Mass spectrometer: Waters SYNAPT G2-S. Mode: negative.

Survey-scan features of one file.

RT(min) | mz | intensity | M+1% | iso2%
0.14 | 341.206 | 1.7e3 | - | -
0.21 | 516.113 | 1.9e3 | 28 | -
0.21 | 261.851 | 1.3e3 | - | -
0.23 | 472.178 | 2.6e3 | - | -
0.23 | 502.098 | 1.5e3 | 24 | -
0.23 | 323.901 | 1.2e3 | - | -
0.24 | 327.191 | 1.6e3 | 31 | -
0.28 | 227.894 | 1.0e3 | - | -
0.29 | 197.808 | 1.1e4 | - | -
0.29 | 195.811 | 8.5e3 | - | -
0.29 | 207.836 | 6.2e3 | - | -
0.29 | 205.840 | 5.7e3 | - | -
0.29 | 199.804 | 5.0e3 | - | -
0.29 | 162.839 | 4.1e3 | - | -
0.29 | 160.842 | 3.9e3 | - | -
0.29 | 125.872 | 3.0e3 | - | -
0.29 | 209.834 | 2.0e3 | - | -
0.29 | 163.846 | 1.8e3 | - | -
0.29 | 161.849 | 1.7e3 | - | -
0.29 | 201.802 | 1.1e3 | - | -
0.31 | 252.916 | 2.3e3 | - | -
0.31 | 127.869 | 2.1e3 | - | -
0.31 | 342.825 | 1.7e3 | 15 | 30
0.31 | 369.843 | 1.5e3 | - | -
0.31 | 164.835 | 1.4e3 | - | -
0.31 | 191.945 | 1.4e3 | - | -
0.31 | 222.830 | 1.0e3 | - | -
0.31 | 157.862 | 9.3e2 | - | -
0.33 | 215.868 | 3.3e3 | - | -
0.33 | 122.894 | 1.2e3 | - | -
0.35 | 135.970 | 2.3e3 | - | -
0.35 | 217.865 | 1.9e3 | - | -
0.37 | 225.897 | 2.9e3 | - | -
0.37 | 365.886 | 1.9e3 | - | -
0.37 | 103.919 | 1.5e3 | - | -
0.39 | 235.926 | 2.2e4 | 8 | 3
0.39 | 352.854 | 1.2e4 | 13 | 4
0.39 | 145.930 | 4.5e3 | - | -
0.39 | 350.859 | 1.6e3 | - | -
0.39 | 233.931 | 1.5e3 | - | -
